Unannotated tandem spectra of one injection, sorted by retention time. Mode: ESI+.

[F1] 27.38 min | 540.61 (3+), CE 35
SMALL PEAKS [≤ 5 %]: 808.22; 727.81; 680.37; 533.35; 483.26; 404.63; 323.38
MID-SIZE PEAKS [5–25 %]: 737.51; 626.13; 510.08; 496.44; 365.11
BIG PEAKS [> 25 %]: 736.59; 491.57

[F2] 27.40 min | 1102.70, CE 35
MID-SIZE PEAKS [5–25 %]: 1083.82; 1044.47; 989.46; 893.42; 892.42; 608.22; 607.24; 485.30
BIG PEAKS [> 25 %]: 1084.67; 666.35; 665.24; 648.32; 647.27; 486.27

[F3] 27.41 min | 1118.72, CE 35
MID-SIZE PEAKS [5–25 %]: 852.44; 667.11
BIG PEAKS [> 25 %]: 1098.02; 1046.96; 860.55; 764.57; 742.18; 716.37; 668.45; 609.41

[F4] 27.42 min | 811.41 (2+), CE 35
MID-SIZE PEAKS [5–25 %]: 1222.61; 1221.60; 1165.57; 1164.50; 801.83; 793.18; 788.64; 787.81; 737.40; 722.70; 679.86; 666.02
BIG PEAKS [> 25 %]: 736.61; 680.47

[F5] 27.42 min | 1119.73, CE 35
MID-SIZE PEAKS [5–25 %]: 668.31
BIG PEAKS [> 25 %]: 1100.77; 1047.99; 990.73; 972.50; 833.96

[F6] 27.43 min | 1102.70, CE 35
MID-SIZE PEAKS [5–25 %]: 1083.78; 1044.55; 1043.40; 971.49; 893.29; 892.34; 648.30; 607.22; 486.33
BIG PEAKS [> 25 %]: 1084.70; 666.40; 665.29; 647.26; 485.26

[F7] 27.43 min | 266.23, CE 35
SMALL PEAKS [≤ 5 %]: 246.40; 238.99; 224.98; 221.09; 203.14; 167.18
MID-SIZE PEAKS [5–25 %]: 250.98; 250.09; 248.43; 173.96; 165.98
BIG PEAKS [> 25 %]: 249.08; 237.96; 202.06

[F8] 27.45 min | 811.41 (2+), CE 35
MID-SIZE PEAKS [5–25 %]: 1222.55; 1165.53; 1164.49; 1066.55; 1065.49; 793.22; 788.57; 787.80; 722.73; 680.85; 666.17
BIG PEAKS [> 25 %]: 737.47; 736.68; 680.16

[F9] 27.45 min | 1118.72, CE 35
BIG PEAKS [> 25 %]: 1077.39; 1063.70; 1044.62; 746.46; 642.47

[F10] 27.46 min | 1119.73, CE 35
MID-SIZE PEAKS [5–25 %]: 1101.27; 1061.17; 904.03
BIG PEAKS [> 25 %]: 661.17; 649.32

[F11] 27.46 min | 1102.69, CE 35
MID-SIZE PEAKS [5–25 %]: 1084.56; 1083.61; 1044.44; 1043.36; 892.51; 891.67; 648.31; 647.22; 607.32; 486.23; 485.21; 339.11
BIG PEAKS [> 25 %]: 666.36; 665.27

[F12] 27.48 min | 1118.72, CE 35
MID-SIZE PEAKS [5–25 %]: 1060.95
BIG PEAKS [> 25 %]: 1101.01; 1092.17; 909.41; 881.31; 687.34

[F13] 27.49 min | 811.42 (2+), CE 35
MID-SIZE PEAKS [5–25 %]: 1222.63; 1165.59; 1164.48; 802.06; 793.23; 788.59; 787.80; 728.17; 722.75; 680.91; 666.36
BIG PEAKS [> 25 %]: 737.51; 736.66; 680.13

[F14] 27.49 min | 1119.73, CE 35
MID-SIZE PEAKS [5–25 %]: 734.93; 579.28
BIG PEAKS [> 25 %]: 1087.64; 833.80; 796.44; 795.57; 731.39; 641.79

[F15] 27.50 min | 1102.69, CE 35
MID-SIZE PEAKS [5–25 %]: 1083.62; 1044.54; 1043.59; 892.42; 891.44; 648.29; 607.24; 486.29; 339.06
BIG PEAKS [> 25 %]: 1084.58; 666.32; 665.27; 647.24; 485.26

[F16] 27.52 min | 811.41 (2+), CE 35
MID-SIZE PEAKS [5–25 %]: 1222.48; 1221.56; 1165.59; 1164.53; 1065.45; 794.11; 793.15; 788.18; 723.06; 680.96; 666.15
BIG PEAKS [> 25 %]: 737.49; 736.64; 680.10

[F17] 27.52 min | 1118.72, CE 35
MID-SIZE PEAKS [5–25 %]: 887.21; 444.54
BIG PEAKS [> 25 %]: 1101.02; 1055.85; 1038.77; 984.85; 889.19; 635.28

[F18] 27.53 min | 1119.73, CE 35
SMALL PEAKS [≤ 5 %]: 601.61
MID-SIZE PEAKS [5–25 %]: 1101.55; 1082.96; 692.04; 653.26
BIG PEAKS [> 25 %]: 1093.55

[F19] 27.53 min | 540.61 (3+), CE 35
MID-SIZE PEAKS [5–25 %]: 491.53; 482.04; 477.90; 452.31; 382.13; 342.22; 259.41; 180.04
BIG PEAKS [> 25 %]: 736.42; 682.14; 680.23; 498.38; 497.25; 326.46

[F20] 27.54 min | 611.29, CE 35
MID-SIZE PEAKS [5–25 %]: 579.39; 450.20; 437.19; 436.20; 399.31; 369.23; 366.25; 236.16; 195.13
BIG PEAKS [> 25 %]: 578.27; 449.21; 448.18; 398.29; 397.28

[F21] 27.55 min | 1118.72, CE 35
BIG PEAKS [> 25 %]: 1100.84; 1051.25; 933.76; 745.54

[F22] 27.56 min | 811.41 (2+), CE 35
MID-SIZE PEAKS [5–25 %]: 1222.59; 1221.55; 1165.49; 1164.55; 801.90; 793.15; 788.51; 787.79; 737.56; 722.67; 680.89; 666.09
BIG PEAKS [> 25 %]: 736.65; 680.12

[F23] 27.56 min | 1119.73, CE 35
BIG PEAKS [> 25 %]: 1102.82; 1101.44; 1091.48; 1077.47; 1008.77; 887.66; 881.48; 861.69; 817.11

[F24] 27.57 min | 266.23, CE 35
SMALL PEAKS [≤ 5 %]: 225.25; 224.44; 223.09; 203.03; 174.08; 138.27
MID-SIZE PEAKS [5–25 %]: 251.09; 250.00; 249.17; 248.22; 167.09; 166.09
BIG PEAKS [> 25 %]: 237.97; 202.08

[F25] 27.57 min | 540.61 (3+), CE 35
MID-SIZE PEAKS [5–25 %]: 522.44; 504.11; 375.51; 372.93; 282.12
BIG PEAKS [> 25 %]: 976.98; 736.38; 523.81; 518.91; 499.12; 475.78; 379.50; 361.31; 305.05

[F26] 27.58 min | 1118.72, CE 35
MID-SIZE PEAKS [5–25 %]: 921.05
BIG PEAKS [> 25 %]: 1035.81; 1012.29; 962.47; 872.45; 843.66; 752.40; 667.44; 649.27

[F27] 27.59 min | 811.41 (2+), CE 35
MID-SIZE PEAKS [5–25 %]: 1222.61; 1165.54; 1164.53; 1066.47; 801.87; 793.65; 789.13; 788.26; 737.55; 722.83; 681.06; 666.19
BIG PEAKS [> 25 %]: 736.69; 680.14

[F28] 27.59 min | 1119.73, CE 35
MID-SIZE PEAKS [5–25 %]: 1091.62; 1077.05; 1012.86; 876.10
BIG PEAKS [> 25 %]: 1102.61; 957.55; 837.06; 834.31

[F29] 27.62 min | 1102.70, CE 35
MID-SIZE PEAKS [5–25 %]: 1083.60; 1044.42; 1043.66; 893.38; 892.36; 648.19; 647.30; 608.31; 607.22; 486.34; 485.30
BIG PEAKS [> 25 %]: 1084.58; 666.28; 665.29

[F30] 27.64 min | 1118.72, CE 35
SMALL PEAKS [≤ 5 %]: 1082.24
MID-SIZE PEAKS [5–25 %]: 1027.44; 987.46; 984.62; 914.33; 891.22; 731.36; 641.08
BIG PEAKS [> 25 %]: 1098.02; 899.84
